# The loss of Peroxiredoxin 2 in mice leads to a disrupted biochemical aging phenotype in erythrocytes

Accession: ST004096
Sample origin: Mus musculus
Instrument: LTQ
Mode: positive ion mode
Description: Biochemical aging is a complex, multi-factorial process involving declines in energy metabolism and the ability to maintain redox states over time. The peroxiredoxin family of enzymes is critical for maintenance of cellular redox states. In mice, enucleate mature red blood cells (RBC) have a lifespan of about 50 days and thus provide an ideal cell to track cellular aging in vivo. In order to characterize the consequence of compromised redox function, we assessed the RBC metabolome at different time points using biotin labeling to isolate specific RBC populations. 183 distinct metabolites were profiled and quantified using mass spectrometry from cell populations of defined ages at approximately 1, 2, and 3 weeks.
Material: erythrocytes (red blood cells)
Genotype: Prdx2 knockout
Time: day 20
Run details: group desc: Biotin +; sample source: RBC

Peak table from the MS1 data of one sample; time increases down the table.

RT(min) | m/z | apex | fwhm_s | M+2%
4.76 | 528.3 | 5.5e4 | 2 | 17
4.76 | 617.0 | 5.0e4 | 2 | -
4.76 | 625.9 | 4.7e4 | 2 | -
4.76 | 619.2 | 3.7e4 | 2 | -
4.76 | 533.3 | 3.1e4 | 2 | -
4.76 | 615.8 | 2.9e4 | 2 | -
4.76 | 623.0 | 1.9e4 | 3 | -
4.76 | 625.2 | 1.7e4 | 2 | -
4.76 | 378.6 | 9.1e3 | 5 | -
4.76 | 520.1 | 9.0e3 | 3 | -
4.76 | 511.0 | 7.3e3 | 2 | -
4.76 | 518.2 | 7.0e3 | 3 | -
4.76 | 504.5 | 5.9e3 | 3 | -
4.77 | 628.1 | 4.8e4 | 2 | -
4.77 | 411.2 | 4.8e4 | 5 | -
4.77 | 627.4 | 2.2e4 | 3 | -
4.77 | 780.2 | 1.7e4 | 2 | -
4.77 | 322.1 | 1.2e4 | 4 | -
4.77 | 801.3 | 1.1e4 | 3 | -
4.77 | 786.1 | 7.1e3 | 2 | -
4.78 | 315.2 | 4.9e4 | 2 | -
4.78 | 642.0 | 4.5e4 | 2 | -
4.78 | 307.2 | 4.4e4 | 2 | -
4.78 | 633.2 | 3.1e4 | 3 | -
4.78 | 636.6 | 3.0e4 | 2 | -
4.78 | 634.6 | 2.9e4 | 3 | -
4.78 | 193.2 | 2.2e4 | 5 | -
4.78 | 640.9 | 2.1e4 | 2 | -
4.78 | 624.2 | 1.9e4 | 3 | -
4.78 | 789.4 | 1.8e4 | 3 | -
4.78 | 306.3 | 1.2e4 | 17 | -
4.78 | 341.2 | 1.0e4 | 14 | -
4.78 | 536.2 | 8.0e3 | 5 | -
4.78 | 537.1 | 7.0e3 | 2 | -
4.78 | 550.3 | 5.2e4 | 3 | -
4.78 | 810.9 | 4.8e4 | 2 | -
4.78 | 817.3 | 4.4e4 | 2 | -
4.78 | 654.4 | 4.1e4 | 3 | -
4.78 | 542.4 | 4.1e4 | 2 | -
4.78 | 412.1 | 2.7e4 | 3 | -
4.78 | 260.1 | 2.4e4 | 4 | -
4.78 | 159.2 | 2.1e4 | 3 | -
4.78 | 814.7 | 1.9e4 | 3 | -
4.78 | 541.0 | 1.5e4 | 4 | -
4.78 | 358.2 | 1.2e4 | 2 | -
4.78 | 435.3 | 8.6e3 | 3 | -
4.78 | 856.3 | 8.3e3 | 2 | -
4.78 | 704.0 | 6.3e3 | 4 | -
4.79 | 826.1 | 5.3e4 | 2 | -
4.79 | 558.6 | 5.2e4 | 2 | -
4.79 | 663.1 | 4.7e4 | 2 | -
4.79 | 659.1 | 3.4e4 | 2 | -
4.79 | 821.9 | 3.2e4 | 2 | -
4.79 | 555.6 | 2.9e4 | 2 | -
4.79 | 562.0 | 2.2e4 | 3 | -
4.79 | 532.4 | 1.0e4 | 1 | -
4.80 | 839.5 | 5.6e4 | 2 | 23
4.80 | 672.1 | 4.8e4 | 2 | -
4.80 | 827.5 | 4.4e4 | 2 | -
4.80 | 843.8 | 3.0e4 | 2 | -
4.80 | 824.4 | 2.9e4 | 2 | -
4.80 | 809.5 | 1.0e4 | 2 | -
4.80 | 415.4 | 7.4e3 | 8 | -
4.80 | 678.5 | 4.8e4 | 2 | -
4.80 | 272.1 | 4.4e4 | 2 | -
4.80 | 570.4 | 4.1e4 | 2 | -
4.80 | 266.2 | 3.8e4 | 2 | -
4.80 | 688.6 | 3.3e4 | 2 | -
4.80 | 835.4 | 2.7e4 | 3 | -
4.80 | 831.4 | 1.6e4 | 3 | -
4.80 | 363.1 | 8.2e3 | 2 | -
4.81 | 686.0 | 5.7e4 | 2 | -
4.81 | 882.2 | 5.0e4 | 2 | -
4.81 | 865.9 | 4.7e4 | 2 | -
4.81 | 689.5 | 3.8e4 | 2 | -
4.81 | 857.1 | 3.6e4 | 2 | -
4.81 | 680.6 | 3.6e4 | 3 | -
4.81 | 638.9 | 2.3e4 | 2 | -
4.81 | 334.4 | 1.4e4 | 4 | -
4.82 | 707.2 | 5.6e4 | 2 | -
4.82 | 592.3 | 4.8e4 | 2 | -
4.82 | 585.3 | 3.8e4 | 4 | -
4.82 | 703.6 | 3.4e4 | 2 | -
4.82 | 362.1 | 1.1e4 | 2 | -
4.82 | 913.2 | 6.2e3 | 3 | -
4.82 | 590.2 | 3.5e4 | 3 | -
4.82 | 898.8 | 3.5e4 | 2 | -
4.82 | 894.5 | 2.9e4 | 2 | -
4.82 | 721.2 | 2.5e4 | 2 | -
4.82 | 917.5 | 1.6e4 | 2 | -
4.82 | 523.3 | 8.9e3 | 5 | -
4.83 | 728.3 | 5.3e4 | 3 | -
4.83 | 740.1 | 4.3e4 | 2 | -
4.83 | 733.7 | 3.4e4 | 2 | -
4.83 | 546.5 | 1.7e4 | 5 | -
4.84 | 549.6 | 5.3e4 | 2 | -
4.84 | 751.1 | 4.9e4 | 2 | -
4.84 | 741.8 | 3.6e4 | 3 | -
4.84 | 947.2 | 3.4e4 | 2 | -
4.84 | 282.2 | 3.2e4 | 3 | -
4.84 | 610.7 | 3.0e4 | 4 | -
4.84 | 948.9 | 2.6e4 | 2 | -
4.84 | 453.5 | 2.3e4 | 3 | -
4.84 | 538.0 | 2.2e4 | 2 | -
4.84 | 413.4 | 1.9e4 | 5 | -
4.84 | 536.8 | 1.8e4 | 2 | -
4.84 | 546.0 | 1.2e4 | 6 | -
4.84 | 319.1 | 1.2e4 | 12 | -
4.84 | 527.4 | 1.1e4 | 3 | -
4.84 | 371.2 | 1.1e4 | 3 | -
4.84 | 377.2 | 6.9e3 | 7 | -
4.84 | 635.3 | 5.2e4 | 3 | -
4.84 | 640.8 | 4.6e4 | 2 | -
4.84 | 772.9 | 3.8e4 | 2 | -
4.84 | 757.6 | 3.3e4 | 2 | -
4.84 | 748.6 | 3.3e4 | 4 | -
4.84 | 655.7 | 3.0e4 | 2 | -
4.84 | 557.2 | 2.9e4 | 3 | -
4.84 | 922.5 | 1.2e4 | 4 | -
4.84 | 521.2 | 9.0e3 | 5 | -
4.84 | 494.4 | 5.8e3 | 5 | -
4.85 | 562.4 | 5.7e4 | 2 | -
4.85 | 651.0 | 4.1e4 | 1 | -
4.85 | 662.6 | 3.8e4 | 3 | -
4.85 | 673.9 | 3.8e4 | 3 | -
4.85 | 656.3 | 3.6e4 | 4 | -
4.85 | 777.6 | 3.3e4 | 2 | -
4.85 | 670.5 | 2.4e4 | 2 | -
4.85 | 663.1 | 2.0e4 | 2 | -
4.85 | 793.3 | 2.0e4 | 2 | -
4.85 | 577.6 | 1.8e4 | 3 | -
4.86 | 574.8 | 5.5e4 | 4 | -
4.86 | 580.5 | 5.4e4 | 2 | -
4.86 | 805.4 | 5.3e4 | 2 | -
4.86 | 697.1 | 4.7e4 | 4 | -
4.86 | 687.6 | 4.7e4 | 2 | -
4.86 | 658.0 | 4.4e4 | 2 | -
4.86 | 672.9 | 3.8e4 | 2 | -
4.86 | 680.4 | 3.5e4 | 1 | -
4.86 | 816.1 | 3.3e4 | 1 | -
4.86 | 676.5 | 3.2e4 | 2 | -
4.86 | 569.6 | 2.8e4 | 2 | -
4.86 | 677.5 | 2.6e4 | 2 | -
4.86 | 813.0 | 2.2e4 | 2 | -
4.86 | 526.2 | 2.0e4 | 1 | -
4.86 | 794.3 | 1.9e4 | 3 | -
4.86 | 921.1 | 1.7e4 | 3 | -
4.86 | 809.7 | 1.7e4 | 2 | -
4.86 | 856.1 | 1.2e4 | 6 | -
4.86 | 435.1 | 7.8e3 | 4 | -
4.86 | 704.8 | 5.4e4 | 2 | -
4.86 | 703.8 | 4.7e4 | 2 | -
4.86 | 686.4 | 4.1e4 | 3 | -
4.86 | 591.1 | 3.9e4 | 2 | -
4.86 | 832.2 | 3.6e4 | 3 | -
4.86 | 842.7 | 2.8e4 | 2 | -
4.86 | 594.9 | 2.7e4 | 3 | -
4.86 | 603.2 | 2.6e4 | 3 | -
4.86 | 459.3 | 2.5e4 | 2 | -
4.86 | 506.3 | 2.2e4 | 2 | -
4.86 | 595.8 | 1.9e4 | 2 | -
4.86 | 461.3 | 1.7e4 | 3 | -
4.86 | 840.3 | 1.7e4 | 3 | -
4.86 | 691.8 | 1.5e4 | 2 | -
4.86 | 501.3 | 1.1e4 | 2 | -
4.86 | 451.2 | 9.6e3 | 7 | -
4.87 | 611.9 | 5.2e4 | 4 | -
4.87 | 725.6 | 5.1e4 | 3 | -
4.87 | 718.0 | 5.0e4 | 2 | -
4.87 | 605.7 | 4.6e4 | 4 | -
4.87 | 719.8 | 3.0e4 | 1 | -
4.87 | 131.2 | 1.9e4 | 12 | -
4.87 | 412.4 | 1.5e4 | 4 | -
4.87 | 480.3 | 9.7e3 | 3 | -
4.88 | 503.3 | 3.5e4 | 2 | -
4.88 | 718.6 | 1.9e4 | 2 | -
4.88 | 747.6 | 1.6e4 | 2 | -
4.88 | 729.6 | 1.2e4 | 2 | -
4.88 | 727.0 | 1.2e4 | 3 | -
4.88 | 731.8 | 1.0e4 | 2 | -
4.88 | 536.1 | 8.7e3 | 2 | -
4.88 | 126.2 | 6.1e3 | 11 | -
4.88 | 580.1 | 2.6e4 | 1 | -
4.88 | 429.4 | 8.0e3 | 4 | -
4.90 | 411.1 | 5.0e4 | 8 | -
4.90 | 477.6 | 9.5e3 | 7 | -
4.90 | 444.2 | 8.9e3 | 2 | -
4.90 | 343.2 | 3.5e4 | 2 | -
4.90 | 342.3 | 1.8e4 | 2 | -
4.90 | 415.3 | 1.4e4 | 9 | -
4.90 | 424.2 | 1.3e4 | 2 | -
4.90 | 432.2 | 1.3e4 | 5 | -
4.90 | 488.2 | 1.1e4 | 4 | -
4.90 | 363.1 | 7.0e3 | 3 | -
4.90 | 672.4 | 6.4e3 | 2 | -
4.91 | 413.0 | 1.9e4 | 3 | -
4.91 | 575.3 | 9.4e3 | 3 | -
4.92 | 255.2 | 4.8e4 | 3 | -
4.92 | 284.1 | 2.8e4 | 3 | -
4.92 | 319.0 | 1.3e4 | 4 | -
